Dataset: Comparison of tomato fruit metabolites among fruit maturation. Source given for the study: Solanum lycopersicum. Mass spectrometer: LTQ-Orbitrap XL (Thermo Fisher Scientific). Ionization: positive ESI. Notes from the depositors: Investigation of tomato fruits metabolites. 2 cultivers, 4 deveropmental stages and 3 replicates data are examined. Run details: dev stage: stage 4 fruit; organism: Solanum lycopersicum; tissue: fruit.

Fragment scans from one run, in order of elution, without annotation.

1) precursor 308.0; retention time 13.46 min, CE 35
201.9   184 / 209.0   50 / 243.9   607 / 245.0   99 / 265.9   426 / 280.0   999 / 290.0   130 / 290.9   57 / 307.9   859

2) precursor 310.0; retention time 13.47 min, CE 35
114.0   47 / 202.0   52 / 203.9   98 / 243.9   210 / 246.0   322 / 246.9   50 / 267.9   426 / 281.9   999 / 292.0   95 / 309.9   854

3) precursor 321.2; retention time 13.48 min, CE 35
127.9   108 / 129.0   172 / 247.1   170 / 248.2   46 / 265.1   201 / 290.1   204 / 304.0   999 / 321.1   195

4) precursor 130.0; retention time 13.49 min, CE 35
83.8   352 / 129.9   999

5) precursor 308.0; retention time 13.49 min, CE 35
201.8   152 / 243.9   547 / 244.9   95 / 265.9   359 / 280.0   999 / 290.0   121 / 307.9   860

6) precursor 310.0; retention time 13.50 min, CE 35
114.0   51 / 201.9   56 / 203.9   78 / 209.0   42 / 244.0   192 / 246.0   314 / 247.1   50 / 267.9   392 / 281.9   999 / 291.9   81 / 309.9   854

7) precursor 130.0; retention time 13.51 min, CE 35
83.8   347 / 129.9   999

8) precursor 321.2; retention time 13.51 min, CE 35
128.0   108 / 129.0   150 / 247.1   170 / 265.1   204 / 290.1   196 / 304.0   999 / 321.1   186

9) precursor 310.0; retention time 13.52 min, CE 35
203.9   88 / 243.9   204 / 246.0   343 / 247.1   47 / 267.9   428 / 282.0   999 / 292.0   58 / 309.9   889

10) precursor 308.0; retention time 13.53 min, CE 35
202.0   123 / 209.0   44 / 243.9   571 / 245.0   104 / 265.8   452 / 279.9   999 / 290.1   92 / 290.9   77 / 307.9   920

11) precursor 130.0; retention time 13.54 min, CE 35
83.8   350 / 129.8   999

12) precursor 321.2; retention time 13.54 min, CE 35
128.0   106 / 129.0   160 / 247.1   168 / 248.2   42 / 265.1   210 / 290.1   204 / 303.1   63 / 304.1   999 / 321.2   216

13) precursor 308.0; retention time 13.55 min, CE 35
201.8   168 / 244.0   548 / 244.9   82 / 265.9   432 / 279.9   999 / 290.0   100 / 290.9   45 / 307.9   909

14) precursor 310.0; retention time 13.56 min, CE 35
114.0   43 / 204.0   117 / 243.9   155 / 246.0   357 / 247.1   51 / 267.9   415 / 281.9   999 / 292.0   85 / 309.9   881

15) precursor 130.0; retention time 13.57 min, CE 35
83.8   351 / 129.9   999

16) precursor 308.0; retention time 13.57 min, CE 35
179.0   47 / 201.9   192 / 208.0   41 / 209.1   51 / 243.9   559 / 244.8   73 / 265.9   391 / 279.9   999 / 290.1   100 / 291.0   44 / 307.9   997

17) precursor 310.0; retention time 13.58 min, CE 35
201.9   44 / 204.0   99 / 209.0   45 / 243.9   222 / 245.2   40 / 246.0   298 / 267.9   398 / 282.0   999 / 292.0   116 / 309.9   852

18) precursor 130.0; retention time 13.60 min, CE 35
83.8   358 / 129.8   999

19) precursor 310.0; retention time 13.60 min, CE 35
113.9   50 / 203.8   66 / 244.0   180 / 246.0   338 / 247.0   44 / 267.8   374 / 282.0   999 / 292.1   82 / 309.9   898

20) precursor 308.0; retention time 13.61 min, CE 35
178.9   42 / 201.9   133 / 209.1   40 / 243.9   539 / 244.9   86 / 265.8   406 / 279.9   999 / 289.9   103 / 290.9   79 / 307.9   820

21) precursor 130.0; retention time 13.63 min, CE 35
83.8   376 / 129.9   999

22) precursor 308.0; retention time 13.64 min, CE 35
202.0   184 / 208.1   57 / 209.0   53 / 244.0   538 / 244.9   105 / 265.9   382 / 279.9   999 / 290.0   133 / 291.0   68 / 307.9   900

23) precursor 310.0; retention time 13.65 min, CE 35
114.0   48 / 204.0   99 / 244.0   166 / 246.0   298 / 247.0   60 / 267.8   390 / 281.9   999 / 292.0   74 / 310.0   781

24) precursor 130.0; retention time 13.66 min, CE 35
83.8   347 / 129.9   999

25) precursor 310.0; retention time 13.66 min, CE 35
113.9   47 / 201.9   72 / 203.9   96 / 243.9   154 / 246.0   360 / 247.0   43 / 267.8   493 / 281.9   999 / 292.0   98 / 309.9   959

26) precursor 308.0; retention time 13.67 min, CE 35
202.0   169 / 207.9   48 / 244.0   604 / 245.0   132 / 265.8   529 / 279.9   997 / 290.1   116 / 291.0   85 / 308.0   999

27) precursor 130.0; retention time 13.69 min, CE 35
83.9   346 / 129.9   999

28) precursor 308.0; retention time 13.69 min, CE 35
201.9   177 / 208.0   45 / 209.0   85 / 243.9   613 / 245.0   96 / 265.9   403 / 279.9   999 / 290.1   119 / 291.1   78 / 307.9   895

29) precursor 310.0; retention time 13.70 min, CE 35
201.9   49 / 203.9   80 / 243.9   208 / 246.0   350 / 246.9   54 / 267.8   397 / 281.9   999 / 292.1   104 / 309.9   782

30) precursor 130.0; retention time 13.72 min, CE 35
83.8   337 / 129.8   999

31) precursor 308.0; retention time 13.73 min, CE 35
174.8   40 / 201.9   154 / 208.9   71 / 243.9   535 / 245.0   86 / 265.9   377 / 279.9   941 / 290.1   106 / 291.0   90 / 307.9   999

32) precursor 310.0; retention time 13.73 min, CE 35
203.9   81 / 243.9   160 / 245.2   56 / 246.0   273 / 267.8   402 / 281.9   999 / 292.0   79 / 310.0   844

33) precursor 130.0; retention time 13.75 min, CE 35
83.8   362 / 129.9   999

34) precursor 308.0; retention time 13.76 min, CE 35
201.9   119 / 208.0   61 / 209.0   69 / 243.9   571 / 245.1   84 / 265.8   422 / 279.9   999 / 290.0   132 / 291.0   65 / 308.0   868

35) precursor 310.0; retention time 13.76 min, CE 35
113.9   45 / 201.9   58 / 203.9   76 / 243.9   167 / 245.9   386 / 246.9   57 / 267.8   383 / 282.0   999 / 292.0   95 / 309.9   862

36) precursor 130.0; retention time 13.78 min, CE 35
83.8   347 / 129.9   999

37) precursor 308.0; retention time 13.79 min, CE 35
201.9   161 / 208.9   43 / 243.9   497 / 245.0   75 / 265.8   422 / 279.9   999 / 290.0   93 / 291.0   58 / 307.9   806

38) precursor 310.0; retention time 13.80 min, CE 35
113.9   49 / 203.9   95 / 244.0   163 / 245.9   380 / 247.0   41 / 267.8   385 / 281.9   999 / 292.2   93 / 310.0   791

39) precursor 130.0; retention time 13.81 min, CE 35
83.8   350 / 129.8   999

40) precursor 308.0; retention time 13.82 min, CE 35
201.9   145 / 208.9   46 / 243.9   590 / 245.1   77 / 265.8   466 / 279.9   999 / 290.1   82 / 307.9   905

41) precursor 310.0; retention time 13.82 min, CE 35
201.9   41 / 203.9   89 / 244.0   184 / 245.9   313 / 267.8   352 / 281.9   999 / 292.1   70 / 309.9   776

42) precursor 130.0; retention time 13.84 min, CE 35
83.8   359 / 129.9   999

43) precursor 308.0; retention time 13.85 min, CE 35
178.9   43 / 201.9   194 / 208.0   57 / 209.0   49 / 243.9   609 / 244.9   89 / 265.9   341 / 279.9   999 / 290.0   121 / 291.0   61 / 308.0   879

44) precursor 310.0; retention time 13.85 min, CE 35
201.9   56 / 203.8   120 / 244.0   207 / 245.3   53 / 245.9   382 / 247.1   56 / 267.9   403 / 281.9   999 / 292.0   88 / 309.9   871

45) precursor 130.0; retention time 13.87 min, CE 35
83.8   325 / 129.8   999

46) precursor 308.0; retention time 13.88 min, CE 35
174.9   42 / 201.9   130 / 208.0   42 / 208.9   45 / 243.9   540 / 244.9   109 / 265.9   488 / 279.9   999 / 290.0   115 / 307.9   960

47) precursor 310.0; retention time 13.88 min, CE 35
114.0   52 / 201.9   44 / 203.9   106 / 244.1   187 / 246.0   403 / 247.0   42 / 267.9   421 / 282.0   999 / 292.0   105 / 309.9   975

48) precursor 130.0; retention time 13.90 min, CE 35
83.9   341 / 129.8   999

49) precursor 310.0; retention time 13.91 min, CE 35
201.9   49 / 203.9   113 / 244.0   205 / 245.9   324 / 267.9   389 / 281.9   999 / 291.9   99 / 309.9   845

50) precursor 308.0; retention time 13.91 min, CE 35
179.0   43 / 201.8   162 / 208.0   46 / 209.0   53 / 244.0   479 / 245.0   56 / 265.9   378 / 279.9   999 / 290.1   94 / 307.9   851

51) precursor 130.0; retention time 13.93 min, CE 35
83.8   323 / 129.8   999

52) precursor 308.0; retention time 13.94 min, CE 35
174.9   46 / 201.8   147 / 207.9   50 / 208.9   49 / 243.9   579 / 244.9   67 / 265.8   452 / 279.9   999 / 289.9   112 / 290.8   68 / 307.9   941

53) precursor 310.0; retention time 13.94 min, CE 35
113.9   45 / 201.8   66 / 204.0   72 / 244.0   181 / 245.9   400 / 247.1   64 / 267.8   444 / 281.8   999 / 292.1   93 / 309.9   829

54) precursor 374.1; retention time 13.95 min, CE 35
126.9   154 / 148.8   41 / 194.8   96 / 199.0   66 / 217.0   112 / 231.0   151 / 248.1   67 / 248.9   100 / 266.0   104 / 303.1   73 / 320.4   61 / 321.0   322 / 338.8   999

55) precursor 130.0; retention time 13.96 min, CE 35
83.8   333 / 129.8   999

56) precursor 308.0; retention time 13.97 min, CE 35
201.9   135 / 208.1   50 / 243.9   526 / 245.0   97 / 265.9   432 / 279.9   999 / 290.0   103 / 307.9   926

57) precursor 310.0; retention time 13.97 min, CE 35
114.0   49 / 203.8   97 / 244.0   158 / 245.9   339 / 247.0   42 / 267.8   369 / 281.9   999 / 292.0   46 / 309.9   810

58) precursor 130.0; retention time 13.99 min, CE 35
83.8   369 / 129.8   999

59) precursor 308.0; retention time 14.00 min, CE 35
201.9   153 / 208.0   68 / 209.0   52 / 243.9   561 / 244.9   121 / 265.8   513 / 279.9   999 / 290.1   91 / 291.0   53 / 307.9   921

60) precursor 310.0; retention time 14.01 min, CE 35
114.0   43 / 202.0   45 / 203.9   103 / 243.9   175 / 246.0   310 / 247.1   41 / 267.9   419 / 281.9   999 / 292.0   96 / 309.9   900
